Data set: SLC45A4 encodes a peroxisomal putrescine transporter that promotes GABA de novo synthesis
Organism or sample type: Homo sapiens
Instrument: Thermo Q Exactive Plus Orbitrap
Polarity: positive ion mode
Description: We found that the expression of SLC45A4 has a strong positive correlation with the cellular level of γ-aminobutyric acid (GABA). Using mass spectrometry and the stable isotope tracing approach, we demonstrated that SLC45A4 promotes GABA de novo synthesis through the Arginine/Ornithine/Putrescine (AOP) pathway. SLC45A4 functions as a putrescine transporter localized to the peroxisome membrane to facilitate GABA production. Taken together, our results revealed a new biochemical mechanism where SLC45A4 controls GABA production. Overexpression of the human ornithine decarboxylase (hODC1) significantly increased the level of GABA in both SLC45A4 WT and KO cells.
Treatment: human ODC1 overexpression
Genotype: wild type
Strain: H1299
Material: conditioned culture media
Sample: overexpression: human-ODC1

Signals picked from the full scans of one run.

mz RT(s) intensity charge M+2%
650.396 644 5.0e4 - -
155.076 644 5.6e4 - -
301.089 644 5.5e4 - -
182.146 645 5.6e4 - -
310.222 646 5.2e4 - -
350.327 646 4.7e4 - -
335.182 646 7.9e4 - -
176.997 646 4.6e4 - -
176.117 647 6.1e4 - -
219.095 647 5.6e4 - -
395.239 647 5.1e4 - -
157.170 647 5.0e4 - -
437.792 647 4.9e4 - -
225.103 647 2.4e5 - -
303.046 647 1.6e5 - -
372.260 647 4.4e4 - -
183.144 648 1.3e5 - -
399.178 648 7.4e4 - -
259.116 648 6.8e4 - -
222.149 648 5.0e4 - -
383.253 648 4.9e4 - -
153.103 648 4.8e4 - -
481.317 648 5.8e4 - -
343.039 650 9.4e4 - -
202.118 650 5.2e4 - -
361.271 650 7.1e4 - -
206.129 650 4.4e4 - -
133.099 650 1.8e5 - -
164.113 650 1.0e5 - -
84.056 650 6.9e4 - -
181.061 651 9.6e4 - -
401.207 651 1.5e5 - -
197.101 651 1.1e5 - -
181.216 652 8.9e4 - -
372.260 652 4.7e4 - -
112.087 652 9.4e4 - -
181.218 652 7.4e4 - -
133.099 652 1.8e5 - -
219.110 652 1.3e5 - -
129.114 652 7.4e4 - -
150.125 653 1.6e5 - -
438.379 653 4.6e4 - -
131.101 653 4.4e4 - -
134.111 653 2.2e5 - -
133.112 653 4.4e4 - -
177.108 654 6.0e4 - -
584.357 654 5.6e4 - -
153.125 655 1.5e5 - -
131.111 655 9.0e4 - -
157.084 655 4.7e4 - -
112.112 655 4.5e4 - -
133.099 656 1.7e5 - -
179.124 656 1.5e5 - -
136.112 656 8.7e4 - -
259.105 656 4.4e4 - -
87.067 656 5.7e4 - -
197.968 656 4.6e4 - -
146.092 657 7.6e4 - -
164.930 657 4.3e4 - -
89.090 658 6.1e4 - -
115.123 658 5.0e4 - -
181.062 659 6.9e4 - -
186.953 660 4.8e4 - -
128.071 661 4.5e4 - -
301.098 662 5.3e4 - -
180.108 662 9.0e4 - -
268.212 662 4.4e4 - -
130.159 663 1.2e5 - -
650.396 663 4.7e4 - -
503.330 663 4.6e4 - -
207.159 663 5.8e4 - -
205.033 669 4.8e4 - -
385.210 669 5.2e4 - -
99.045 669 4.5e4 - -
309.217 671 4.4e4 - -
540.331 671 4.4e4 - -
120.104 671 5.9e4 - -
302.196 671 4.9e4 - -
140.138 672 8.1e4 - -
309.217 673 5.1e4 - -
121.088 673 2.5e5 - -
115.123 674 5.0e4 - -
138.129 675 1.5e5 - -
392.265 675 4.7e4 - -
203.092 676 4.6e4 - -
113.054 676 4.3e4 - -
121.125 676 1.5e5 - -
140.141 676 6.7e4 - -
584.357 677 4.9e4 - -
650.396 679 4.3e4 - -
121.102 680 6.4e4 - -
296.171 680 4.3e4 - -
395.239 680 4.3e4 - -
179.118 680 4.7e4 - -
76.104 681 5.1e4 - -
165.076 686 4.6e4 - -
153.103 688 4.9e4 - -
503.330 693 4.4e4 - -
302.197 696 4.5e4 - -
148.116 696 9.3e4 - -
